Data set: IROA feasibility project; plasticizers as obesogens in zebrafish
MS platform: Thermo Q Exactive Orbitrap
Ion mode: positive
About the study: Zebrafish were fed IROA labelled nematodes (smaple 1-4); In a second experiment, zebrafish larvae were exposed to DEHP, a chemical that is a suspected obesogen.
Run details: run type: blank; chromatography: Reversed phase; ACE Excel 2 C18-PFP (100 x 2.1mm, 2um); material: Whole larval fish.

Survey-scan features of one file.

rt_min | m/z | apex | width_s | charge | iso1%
0.07 | 213.983 | 1.3e5 | 1 | - | -
0.07 | 190.978 | 9.6e4 | 1 | - | -
0.07 | 85.076 | 9.5e4 | 1 | - | -
0.07 | 209.946 | 9.4e4 | 1 | - | -
0.07 | 196.016 | 7.0e4 | 1 | - | -
0.07 | 96.972 | 5.8e4 | 1 | - | -
0.07 | 137.998 | 5.2e4 | 1 | - | -
0.07 | 193.930 | 3.6e5 | 1 | - | -
0.07 | 147.976 | 3.6e5 | 1 | - | -
0.07 | 152.995 | 3.6e5 | 1 | - | -
0.07 | 259.893 | 3.5e5 | 1 | - | -
0.07 | 168.988 | 3.4e5 | 1 | - | -
0.07 | 96.961 | 3.4e5 | 1 | - | -
0.07 | 157.973 | 3.3e5 | 1 | - | -
0.07 | 113.518 | 2.9e5 | 1 | - | -
0.07 | 119.025 | 2.8e5 | 1 | - | -
0.07 | 91.024 | 2.8e5 | 1 | - | -
0.07 | 234.956 | 2.7e5 | 1 | - | -
0.07 | 114.964 | 2.6e5 | 1 | - | -
0.07 | 163.491 | 2.4e5 | 1 | - | -
0.07 | 145.972 | 2.3e5 | 1 | - | -
0.07 | 136.468 | 2.3e5 | 1 | - | -
0.07 | 138.495 | 2.3e5 | 1 | - | -
0.07 | 143.039 | 2.3e5 | 8 | - | -
0.07 | 138.980 | 2.2e5 | 1 | - | -
0.07 | 160.964 | 2.1e5 | 1 | - | -
0.07 | 117.959 | 2.0e5 | 1 | - | -
0.07 | 129.979 | 1.9e5 | 1 | - | -
0.07 | 100.032 | 1.7e5 | 1 | - | -
0.07 | 104.512 | 1.6e5 | 1 | - | -
0.07 | 93.503 | 7.8e4 | 1 | - | -
0.07 | 103.032 | 7.2e4 | 1 | - | -
0.07 | 147.970 | 2.5e5 | 1 | - | -
0.07 | 72.081 | 9.9e4 | 2 | - | -
0.08 | 130.522 | 2.2e5 | 2 | - | -
0.08 | 156.966 | 1.5e5 | 10 | - | -
0.08 | 149.988 | 1.4e5 | 1 | - | -
0.08 | 128.971 | 1.1e5 | 3 | - | -
0.08 | 276.896 | 8.5e4 | 1 | - | -
0.08 | 164.994 | 6.9e4 | 34 | - | -
0.08 | 108.023 | 6.9e4 | 1 | - | -
0.08 | 119.013 | 3.4e5 | 2 | - | -
0.08 | 223.987 | 1.3e5 | 6 | 1 | 13
0.08 | 167.998 | 1.2e5 | 2 | - | -
0.08 | 169.998 | 1.1e5 | 3 | - | -
0.08 | 128.950 | 8.9e4 | 12 | - | -
0.08 | 75.055 | 8.1e4 | 7 | - | -
0.08 | 129.066 | 6.7e4 | 11 | - | -
0.08 | 125.529 | 6.5e4 | 1 | - | -
0.08 | 116.524 | 5.8e4 | 1 | - | -
0.09 | 126.972 | 1.6e5 | 3 | - | -
0.09 | 195.993 | 1.3e5 | 4 | - | -
0.09 | 218.984 | 4.2e4 | 3 | - | -
0.09 | 132.531 | 5.6e4 | 1 | - | -
0.09 | 184.485 | 4.9e4 | 5 | - | -
0.11 | 115.050 | 7.5e4 | 14 | - | -
0.12 | 93.021 | 7.1e4 | 7 | - | -
0.12 | 84.045 | 4.8e4 | 14 | - | -
0.12 | 101.034 | 8.1e4 | 20 | - | -
0.12 | 172.977 | 7.7e4 | 30 | - | -
0.12 | 190.993 | 4.3e4 | 14 | - | -
0.14 | 79.006 | 4.8e4 | 8 | - | -
0.15 | 113.034 | 6.1e4 | 30 | - | -
0.15 | 190.003 | 5.7e4 | 21 | - | -
0.16 | 161.969 | 1.3e5 | 17 | - | -
0.16 | 87.044 | 6.3e4 | 17 | - | -
0.17 | 94.005 | 2.4e5 | 16 | - | -
0.18 | 74.060 | 2.9e5 | 25 | 1 | 6
0.18 | 115.075 | 6.6e4 | 21 | - | -
0.18 | 99.055 | 1.2e5 | 33 | - | -
0.18 | 96.002 | 8.2e4 | 16 | - | -
0.18 | 163.965 | 5.3e4 | 20 | - | -
0.18 | 152.947 | 5.3e4 | 29 | - | -
0.19 | 186.956 | 2.0e5 | 31 | 1 | 4
0.19 | 103.050 | 6.8e4 | 34 | - | -
0.20 | 114.971 | 7.5e4 | 32 | - | -
0.20 | 101.059 | 6.0e4 | 23 | - | -
0.21 | 88.039 | 1.1e5 | 25 | - | -
0.21 | 102.055 | 7.5e4 | 33 | - | -
0.21 | 200.996 | 7.9e4 | 27 | - | -
0.22 | 148.039 | 6.7e4 | 32 | - | -
0.23 | 119.081 | 1.7e5 | 25 | 1 | 5
0.24 | 76.039 | 5.5e4 | 22 | - | -
0.26 | 100.039 | 1.1e5 | 31 | - | -
0.26 | 118.050 | 4.7e4 | 32 | - | -
0.27 | 127.967 | 6.0e4 | 29 | - | -
0.28 | 123.044 | 3.7e4 | 30 | - | -
0.29 | 177.980 | 5.6e4 | 24 | - | -
0.30 | 134.045 | 9.7e4 | 32 | - | -
0.33 | 116.053 | 2.3e5 | 29 | - | -
0.33 | 104.034 | 3.9e4 | 31 | - | -
0.34 | 157.973 | 8.7e4 | 27 | - | -
0.34 | 120.055 | 3.9e4 | 30 | - | -
0.36 | 160.973 | 4.0e4 | 26 | - | -
0.36 | 129.963 | 3.9e4 | 27 | - | -
0.38 | 156.042 | 3.3e5 | 29 | - | -
0.38 | 177.135 | 3.8e4 | 31 | - | -
0.38 | 120.077 | 8.3e4 | 28 | - | -
0.41 | 88.076 | 1.1e5 | 8 | - | -
0.43 | 126.027 | 4.5e4 | 31 | - | -
0.48 | 76.039 | 4.8e4 | 12 | - | -
0.49 | 107.033 | 3.9e4 | 30 | - | -
0.50 | 140.982 | 4.7e4 | 27 | - | -
0.52 | 121.072 | 4.5e4 | 30 | - | -
0.53 | 187.126 | 5.0e4 | 34 | - | -
0.55 | 200.972 | 4.2e4 | 31 | - | -
0.56 | 98.984 | 2.3e5 | 33 | - | -
0.56 | 89.035 | 1.4e5 | 30 | - | -
0.57 | 70.514 | 4.2e4 | 13 | - | -
0.57 | 161.050 | 1.0e5 | 4 | - | -
0.57 | 152.997 | 9.1e4 | 4 | - | -
0.57 | 172.018 | 7.5e4 | 4 | - | -
0.57 | 106.008 | 6.6e4 | 4 | - | -
0.57 | 138.986 | 6.6e4 | 29 | - | -
0.57 | 199.029 | 5.9e4 | 4 | - | -
0.57 | 201.992 | 4.9e4 | 5 | - | -
0.57 | 104.045 | 4.3e4 | 33 | - | -
0.58 | 125.002 | 2.7e5 | 4 | - | -
0.58 | 97.008 | 2.1e5 | 4 | - | -
0.58 | 134.986 | 1.9e5 | 4 | - | -
0.58 | 198.001 | 1.3e5 | 4 | - | -
0.58 | 174.984 | 9.7e4 | 4 | - | -
0.58 | 138.034 | 9.2e4 | 4 | - | -
0.58 | 116.976 | 6.6e4 | 4 | - | -
0.58 | 184.969 | 6.6e4 | 4 | - | -
0.58 | 193.988 | 6.3e4 | 32 | - | -
0.58 | 207.985 | 6.1e4 | 4 | - | -
0.58 | 166.029 | 5.3e4 | 4 | - | -
0.58 | 134.003 | 4.5e4 | 4 | - | -
0.58 | 149.013 | 3.8e4 | 4 | - | -
0.58 | 116.966 | 6.0e4 | 22 | - | -
0.58 | 171.034 | 4.2e4 | 4 | - | -
0.58 | 119.039 | 3.8e4 | 4 | - | -
0.58 | 141.978 | 7.7e4 | 28 | - | -
0.58 | 88.981 | 4.8e4 | 4 | - | -
0.58 | 179.990 | 4.2e4 | 4 | - | -
0.59 | 210.986 | 4.1e4 | 3 | - | -
0.59 | 92.024 | 4.0e4 | 2 | - | -
0.59 | 174.024 | 3.9e4 | 3 | - | -
0.59 | 88.521 | 1.3e5 | 3 | - | -
0.59 | 99.003 | 9.4e4 | 3 | - | -
0.59 | 231.970 | 7.6e4 | 3 | - | -
0.59 | 208.989 | 7.2e4 | 3 | - | -
0.59 | 155.980 | 5.0e4 | 3 | - | -
0.59 | 208.955 | 4.5e4 | 4 | - | -
0.60 | 83.037 | 2.3e5 | 3 | - | -
0.60 | 177.957 | 1.6e5 | 3 | - | -
0.60 | 187.986 | 1.5e5 | 4 | - | -
0.60 | 108.536 | 1.3e5 | 5 | - | -
0.60 | 185.023 | 1.3e5 | 3 | - | -
0.60 | 197.926 | 1.1e5 | 3 | - | -
0.60 | 70.514 | 1.1e5 | 3 | - | -
0.60 | 104.009 | 1.1e5 | 3 | - | -
0.60 | 169.045 | 8.5e4 | 3 | - | -
0.60 | 196.927 | 7.1e4 | 3 | - | -
0.60 | 180.950 | 6.0e4 | 3 | - | -
0.60 | 108.926 | 5.6e4 | 3 | - | -
0.60 | 203.034 | 5.5e4 | 3 | - | -
0.60 | 195.978 | 5.2e4 | 3 | - | -
0.60 | 184.945 | 4.1e4 | 3 | - | -
0.60 | 91.024 | 2.9e5 | 3 | - | -
0.60 | 162.007 | 2.7e5 | 4 | - | -
0.60 | 97.029 | 2.5e5 | 3 | - | -
0.60 | 144.992 | 2.0e5 | 3 | 1 | 14
0.60 | 118.984 | 1.8e5 | 3 | - | -
0.60 | 94.045 | 1.4e5 | 3 | - | -
0.60 | 156.014 | 8.8e4 | 3 | - | -
0.60 | 86.993 | 8.2e4 | 3 | - | -
0.60 | 141.921 | 7.0e4 | 3 | - | -
0.60 | 82.014 | 6.5e4 | 3 | - | -
0.60 | 96.526 | 5.7e4 | 3 | - | -
0.60 | 114.497 | 5.7e4 | 3 | - | -
0.60 | 72.009 | 5.6e4 | 3 | - | -
0.60 | 79.516 | 5.4e4 | 3 | - | -
0.60 | 133.983 | 4.8e4 | 2 | - | -
0.60 | 146.975 | 4.3e4 | 2 | - | -
0.60 | 163.045 | 3.9e4 | 3 | - | -
0.60 | 95.031 | 3.8e4 | 3 | - | -
0.60 | 79.520 | 3.2e5 | 3 | - | -
0.60 | 88.525 | 1.9e5 | 4 | - | -
0.60 | 111.009 | 1.8e5 | 3 | 1 | 6
0.60 | 211.002 | 1.2e5 | 3 | - | -
0.60 | 100.025 | 8.8e4 | 3 | - | -
0.60 | 102.518 | 7.2e4 | 3 | - | -
0.60 | 100.529 | 6.5e4 | 3 | - | -
0.60 | 233.966 | 6.0e4 | 3 | - | -
0.60 | 106.539 | 6.0e4 | 3 | - | -
0.60 | 126.997 | 5.5e4 | 3 | - | -
0.60 | 154.497 | 5.2e4 | 3 | - | -
0.60 | 104.030 | 5.0e4 | 3 | - | -
0.60 | 256.894 | 4.0e4 | 3 | - | -
0.60 | 98.471 | 4.0e4 | 3 | - | -
0.61 | 83.536 | 3.0e5 | 3 | - | -
0.61 | 153.033 | 2.2e5 | 3 | - | -
0.61 | 105.963 | 2.2e5 | 3 | - | -
0.61 | 91.524 | 1.9e5 | 3 | - | -
0.61 | 100.029 | 1.9e5 | 3 | - | -
0.61 | 169.975 | 1.5e5 | 3 | - | -
0.61 | 97.534 | 1.4e5 | 3 | - | -
0.61 | 102.535 | 1.3e5 | 3 | - | -
0.61 | 120.981 | 9.5e4 | 4 | - | -
0.61 | 105.003 | 9.3e4 | 3 | - | -
0.61 | 91.542 | 7.3e4 | 3 | - | -
0.61 | 80.016 | 6.4e4 | 3 | - | -
0.61 | 198.928 | 6.2e4 | 3 | - | -
0.61 | 182.947 | 5.8e4 | 3 | - | -
0.61 | 93.024 | 5.6e4 | 2 | - | -
0.61 | 281.906 | 5.3e4 | 3 | - | -
0.61 | 93.015 | 4.3e4 | 3 | - | -
0.61 | 131.481 | 4.3e4 | 2 | - | -
0.61 | 130.016 | 3.6e5 | 3 | - | -
0.61 | 129.019 | 3.1e5 | 3 | - | -
0.61 | 146.029 | 2.0e5 | 3 | 1 | 14
0.61 | 107.960 | 1.4e5 | 3 | - | -
0.61 | 82.022 | 1.3e5 | 3 | - | -
0.61 | 195.967 | 1.3e5 | 4 | - | -
0.61 | 142.989 | 1.2e5 | 3 | - | -
0.61 | 199.927 | 1.2e5 | 3 | - | -
0.61 | 119.001 | 1.1e5 | 3 | - | -
0.61 | 73.532 | 8.3e4 | 3 | - | -
0.61 | 140.961 | 7.9e4 | 3 | - | -
0.61 | 83.517 | 6.8e4 | 2 | - | -
0.61 | 195.926 | 6.5e4 | 3 | - | -
0.61 | 94.521 | 6.4e4 | 3 | - | -
0.61 | 154.941 | 5.8e4 | 3 | - | -
0.61 | 173.030 | 5.2e4 | 3 | - | -
0.61 | 155.948 | 5.1e4 | 3 | - | -
0.61 | 86.026 | 5.0e4 | 3 | - | -
0.61 | 88.953 | 4.9e4 | 3 | - | -
0.61 | 136.931 | 4.8e4 | 3 | - | -
0.61 | 273.954 | 4.3e4 | 3 | - | -
0.61 | 134.992 | 4.1e4 | 3 | - | -
0.61 | 132.998 | 3.7e4 | 3 | - | -
0.61 | 214.916 | 1.7e5 | 3 | - | -
0.61 | 232.928 | 1.4e5 | 3 | - | -
0.61 | 97.991 | 1.3e5 | 3 | - | -
0.61 | 279.910 | 7.8e4 | 3 | - | -
0.61 | 255.944 | 6.3e4 | 3 | - | -
0.61 | 154.951 | 5.9e4 | 3 | - | -
0.61 | 139.497 | 4.4e4 | 3 | - | -
0.61 | 250.938 | 4.1e4 | 1 | - | -
0.61 | 182.902 | 4.0e4 | 2 | - | -
0.61 | 130.997 | 4.0e4 | 2 | - | -
0.61 | 210.950 | 3.7e4 | 3 | - | -
0.62 | 133.097 | 4.7e4 | 1 | - | -
0.62 | 282.905 | 1.5e5 | 1 | - | -
0.62 | 350.891 | 1.3e5 | 1 | - | -
0.62 | 418.879 | 8.1e4 | 1 | - | -
0.62 | 120.966 | 5.6e4 | 1 | - | -
0.62 | 211.984 | 3.8e4 | 1 | - | -
0.63 | 204.956 | 1.9e5 | 2 | 1 | 15
0.63 | 224.955 | 1.8e5 | 1 | - | -
0.63 | 193.973 | 1.4e5 | 1 | - | -
0.63 | 142.948 | 1.2e5 | 1 | - | -
0.63 | 198.957 | 1.2e5 | 2 | - | -
0.63 | 164.929 | 1.1e5 | 1 | - | -
0.63 | 80.948 | 1.0e5 | 1 | - | -
0.63 | 246.897 | 8.5e4 | 1 | - | -
0.63 | 124.037 | 6.6e4 | 3 | - | -
0.63 | 128.974 | 5.2e4 | 1 | - | -
0.63 | 248.896 | 4.5e4 | 1 | - | -
0.63 | 486.866 | 4.0e4 | 1 | - | -
0.63 | 134.966 | 2.4e5 | 2 | - | -
0.63 | 312.888 | 2.1e5 | 2 | - | -
0.63 | 168.966 | 1.9e5 | 2 | - | -
0.63 | 272.945 | 1.6e5 | 2 | - | -
0.63 | 314.885 | 1.4e5 | 2 | - | -
0.63 | 244.901 | 1.2e5 | 1 | - | -
0.63 | 380.873 | 8.1e4 | 1 | - | -
0.63 | 316.884 | 8.0e4 | 2 | - | -
0.63 | 408.920 | 7.6e4 | 1 | - | -
0.63 | 304.893 | 7.0e4 | 1 | - | -
0.63 | 304.940 | 7.0e4 | 1 | - | -
0.63 | 332.935 | 6.3e4 | 1 | - | -
0.63 | 236.907 | 6.1e4 | 1 | - | -
0.63 | 382.871 | 5.4e4 | 1 | - | -
0.63 | 450.859 | 4.9e4 | 2 | - | -
0.63 | 232.916 | 4.8e4 | 2 | - | -
0.63 | 472.900 | 4.6e4 | 2 | - | -
0.63 | 560.872 | 2.5e5 | 2 | - | -
0.63 | 628.860 | 2.1e5 | 2 | - | -
0.63 | 696.846 | 1.9e5 | 2 | - | -
0.63 | 764.837 | 1.4e5 | 2 | - | -
0.63 | 631.870 | 1.2e5 | 1 | - | -
0.63 | 832.815 | 1.1e5 | 1 | - | -
0.63 | 900.805 | 9.4e4 | 2 | - | -
0.63 | 340.930 | 8.2e4 | 2 | - | -
0.63 | 968.792 | 5.3e4 | 1 | - | -
0.63 | 540.889 | 5.1e4 | 2 | - | -
0.63 | 563.877 | 4.6e4 | 1 | - | -
0.64 | 665.859 | 1.5e5 | 2 | - | -
0.64 | 597.873 | 1.3e5 | 1 | - | -
0.64 | 448.862 | 1.0e5 | 2 | - | -
0.64 | 608.872 | 6.1e4 | 1 | - | -
0.64 | 96.042 | 5.9e4 | 3 | - | -
0.64 | 869.815 | 5.4e4 | 1 | - | -
0.64 | 676.863 | 4.8e4 | 1 | - | -
0.64 | 666.362 | 4.5e4 | 1 | - | -
0.64 | 128.953 | 4.2e4 | 2 | - | -
0.64 | 156.948 | 3.6e5 | 2 | - | -
0.64 | 164.921 | 2.5e5 | 1 | - | -
0.64 | 118.972 | 1.9e5 | 2 | - | -
0.64 | 699.857 | 1.7e5 | 1 | - | -
0.64 | 300.895 | 1.3e5 | 1 | - | -
0.64 | 232.908 | 1.0e5 | 1 | - | -
0.64 | 121.037 | 8.9e4 | 3 | - | -
0.64 | 436.868 | 6.9e4 | 1 | - | -
0.64 | 708.818 | 5.1e4 | 1 | - | -
0.64 | 675.962 | 4.5e4 | 2 | - | -
0.64 | 632.863 | 3.7e4 | 1 | - | -
0.64 | 839.339 | 1.7e5 | 1 | 2 | 159
0.64 | 733.851 | 1.1e5 | 1 | - | -
0.64 | 907.326 | 1.0e5 | 1 | 2 | 168
0.64 | 368.882 | 8.0e4 | 1 | - | -
0.64 | 428.896 | 6.0e4 | 2 | - | -
0.65 | 940.813 | 3.6e5 | 1 | - | -
0.65 | 703.364 | 2.8e5 | 1 | - | -
0.65 | 669.369 | 2.5e5 | 1 | 2 | 50
0.65 | 771.349 | 2.3e5 | 1 | 2 | 138
0.65 | 873.332 | 2.1e5 | 1 | - | -
0.65 | 805.348 | 2.1e5 | 1 | 2 | 62
0.65 | 737.361 | 2.0e5 | 1 | 2 | 51
0.65 | 635.380 | 2.0e5 | 1 | - | -
0.65 | 601.382 | 2.0e5 | 1 | - | -
0.65 | 224.936 | 1.9e5 | 2 | - | -
0.65 | 254.946 | 1.5e5 | 2 | - | -
0.65 | 532.894 | 1.3e5 | 1 | - | -
0.65 | 941.317 | 1.3e5 | 1 | - | -
0.65 | 193.131 | 1.2e5 | 4 | - | -
0.65 | 975.315 | 1.2e5 | 1 | 2 | 124
0.65 | 929.486 | 1.0e5 | 1 | - | -
0.65 | 767.845 | 1.0e5 | 1 | - | -
0.65 | 360.910 | 9.2e4 | 2 | - | -
0.65 | 952.482 | 7.9e4 | 1 | - | -
0.65 | 567.386 | 7.6e4 | 1 | - | -
0.65 | 242.925 | 5.3e4 | 2 | - | -
0.65 | 504.857 | 5.1e4 | 1 | - | -
0.65 | 997.813 | 4.8e4 | 1 | - | -
0.65 | 535.874 | 4.7e4 | 1 | - | -
0.65 | 564.869 | 3.9e4 | 1 | - | -
0.65 | 765.830 | 1.7e5 | 1 | - | -
0.65 | 292.922 | 1.4e5 | 2 | - | -
0.65 | 110.021 | 7.4e4 | 3 | - | -
0.65 | 125.032 | 6.9e4 | 5 | - | -
0.65 | 111.016 | 6.3e4 | 4 | - | -
0.65 | 272.955 | 5.9e4 | 2 | - | -
0.65 | 172.980 | 5.2e4 | 1 | - | -
0.65 | 561.874 | 2.3e5 | 1 | - | -
0.65 | 240.967 | 7.4e4 | 2 | - | -
0.65 | 226.593 | 7.4e4 | 1 | - | -
0.66 | 105.042 | 3.5e5 | 4 | - | -
0.66 | 220.924 | 1.2e5 | 2 | - | -
0.66 | 278.892 | 7.2e4 | 1 | - | -
0.66 | 598.755 | 3.3e5 | 1 | - | -
0.66 | 790.693 | 3.3e5 | 1 | - | -
0.66 | 414.850 | 3.0e5 | 1 | - | -
0.66 | 782.659 | 3.0e5 | 1 | - | -
0.66 | 666.741 | 3.0e5 | 1 | - | -
0.66 | 652.720 | 2.9e5 | 1 | - | -
0.66 | 724.699 | 2.5e5 | 1 | - | -
0.66 | 540.796 | 2.3e5 | 1 | - | -
0.66 | 792.690 | 1.9e5 | 1 | - | -
0.66 | 788.695 | 1.4e5 | 1 | - | -
0.67 | 714.673 | 3.4e5 | 1 | - | -
0.67 | 772.631 | 3.1e5 | 1 | - | -
0.67 | 770.629 | 3.1e5 | 1 | - | -
0.67 | 780.658 | 3.0e5 | 1 | - | -
0.67 | 830.587 | 2.2e5 | 1 | - | -
0.67 | 706.639 | 2.0e5 | 1 | - | -
0.67 | 710.678 | 2.0e5 | 1 | - | -
0.67 | 828.594 | 1.8e5 | 1 | - | -
0.67 | 774.629 | 1.7e5 | 1 | - | -
0.67 | 464.775 | 1.6e5 | 1 | - | -
0.67 | 716.667 | 1.4e5 | 1 | - | -
0.67 | 590.722 | 1.3e5 | 1 | - | -
0.67 | 896.577 | 1.2e5 | 1 | - | -
0.67 | 612.688 | 9.8e4 | 1 | - | -
0.67 | 406.818 | 8.3e4 | 1 | - | -
0.67 | 532.764 | 7.6e4 | 1 | - | -
0.67 | 78.032 | 6.8e4 | 3 | - | -
0.67 | 762.603 | 3.6e5 | 1 | - | -
0.67 | 208.084 | 3.3e5 | 1 | - | -
0.67 | 642.692 | 2.7e5 | 1 | - | -
0.67 | 632.665 | 2.6e5 | 1 | - | -
0.67 | 580.690 | 2.6e5 | 1 | - | -
0.67 | 820.561 | 2.5e5 | 1 | - | -
0.67 | 760.604 | 2.3e5 | 1 | - | -
0.67 | 522.733 | 2.1e5 | 1 | - | -
0.67 | 177.061 | 2.1e5 | 1 | - | -
0.67 | 764.595 | 2.0e5 | 1 | - | -
0.67 | 818.562 | 1.9e5 | 1 | - | -
0.67 | 888.546 | 1.7e5 | 1 | - | -
0.67 | 880.511 | 1.7e5 | 1 | - | -
0.67 | 878.521 | 1.7e5 | 1 | - | -
0.67 | 693.613 | 1.5e5 | 1 | - | -
0.67 | 946.504 | 1.5e5 | 1 | - | -
0.67 | 728.609 | 1.5e5 | 1 | - | -
0.67 | 700.647 | 1.4e5 | 1 | - | -
0.67 | 832.587 | 1.3e5 | 1 | - | -
0.67 | 890.546 | 1.2e5 | 1 | - | -
